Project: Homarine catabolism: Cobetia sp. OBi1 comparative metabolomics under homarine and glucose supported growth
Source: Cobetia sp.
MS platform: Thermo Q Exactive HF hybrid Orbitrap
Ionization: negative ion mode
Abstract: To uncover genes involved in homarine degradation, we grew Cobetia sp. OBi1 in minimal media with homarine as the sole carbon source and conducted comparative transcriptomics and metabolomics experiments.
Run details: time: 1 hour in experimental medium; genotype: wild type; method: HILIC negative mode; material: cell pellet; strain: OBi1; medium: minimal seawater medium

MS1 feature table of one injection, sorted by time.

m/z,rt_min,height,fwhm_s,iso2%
157.051,6.34,9.5e4,18,-
186.078,6.34,7.9e4,19,-
90.009,6.34,6.1e4,13,-
173.083,6.34,5.2e4,22,-
89.013,6.34,4.4e4,8,-
61.026,6.34,4.2e4,9,-
200.094,6.34,4.1e4,26,-
119.060,6.34,3.6e4,33,-
202.073,6.34,3.4e4,10,-
336.899,6.35,6.3e4,50,-
187.062,6.35,3.5e4,31,-
88.987,6.35,3.5e4,7,-
257.240,6.35,2.9e4,8,-
135.055,6.37,3.0e4,22,-
136.034,6.40,3.8e4,19,-
109.941,6.44,4.9e4,170,-
187.097,6.44,2.8e4,8,-
143.071,6.44,2.7e4,106,-
61.001,6.45,2.1e5,12,-
272.884,6.45,3.6e4,53,-
258.921,6.48,5.2e4,36,-
113.023,6.50,1.0e5,93,-
107.933,6.50,4.9e4,66,-
276.932,6.50,3.5e4,34,-
116.933,6.51,2.7e5,80,-
85.028,6.51,2.6e5,87,-
155.009,6.53,1.5e5,43,-
101.035,6.55,2.8e4,18,-
203.869,6.56,3.3e4,38,-
248.582,6.56,3.2e4,22,-
214.833,6.58,3.1e4,38,-
124.990,6.60,1.0e5,40,-
227.278,6.60,3.2e4,8,-
128.993,6.61,6.8e4,33,-
94.996,6.61,4.7e4,200,-
177.078,6.64,3.6e4,8,-
68.024,6.69,6.8e4,16,-
176.929,6.69,3.1e4,40,-
93.045,6.69,2.7e4,17,-
61.027,6.71,4.2e4,10,-
414.876,6.71,3.1e4,31,-
129.001,6.71,3.1e4,19,-
120.031,6.72,3.8e4,18,-
157.008,6.72,3.6e4,8,-
112.003,6.72,3.0e4,14,-
212.020,6.74,4.8e4,10,-
179.056,6.74,4.5e4,47,-
61.005,6.74,3.3e4,23,-
87.044,6.76,2.2e5,313,-
226.083,6.76,1.0e5,20,-
125.899,6.76,8.4e4,73,-
227.280,6.77,4.2e4,64,-
346.872,6.77,3.3e4,44,-
227.058,6.77,3.0e4,28,-
79.956,6.79,3.7e4,41,-
126.019,6.79,2.9e4,44,-
123.901,6.81,2.1e5,118,-
157.012,6.81,6.0e4,82,-
293.891,6.81,2.8e4,31,-
210.059,6.82,1.3e5,32,-
208.934,6.82,8.7e4,63,-
95.983,6.82,7.1e4,42,-
133.991,6.82,3.7e4,40,-
348.870,6.82,3.2e4,32,-
127.050,6.82,3.1e4,11,-
137.024,6.82,3.1e4,28,-
88.987,6.82,2.9e4,18,-
84.027,6.82,2.7e4,14,-
310.902,6.84,2.3e5,59,-
194.940,6.84,2.1e5,68,-
339.905,6.84,1.8e5,109,-
332.884,6.84,4.4e4,49,-
84.019,6.84,4.4e4,21,-
98.966,6.84,3.4e4,71,-
123.008,6.84,2.8e4,37,-
124.981,6.84,2.8e4,57,-
474.843,6.84,2.7e4,8,-
286.912,6.86,4.5e4,19,-
210.932,6.86,4.2e4,51,-
107.037,6.86,3.2e4,19,-
122.967,6.86,2.7e4,45,-
141.000,6.87,1.3e5,31,-
66.009,6.87,6.9e4,14,-
173.083,6.87,6.0e4,12,-
93.020,6.87,5.9e4,11,-
119.060,6.87,4.4e4,11,-
173.046,6.87,3.7e4,14,-
378.941,6.87,3.4e4,33,-
120.019,6.87,3.2e4,15,-
125.994,6.87,2.9e4,30,-
98.035,6.87,2.7e4,11,-
78.966,6.89,8.5e4,107,-
170.082,6.89,3.1e4,72,-
236.953,6.89,3.0e4,33,-
77.968,6.91,1.0e5,365,-
300.964,6.91,9.0e4,36,-
108.056,6.91,5.0e4,20,-
195.906,6.91,4.4e4,15,-
184.062,6.91,3.9e4,14,-
174.078,6.91,3.7e4,14,-
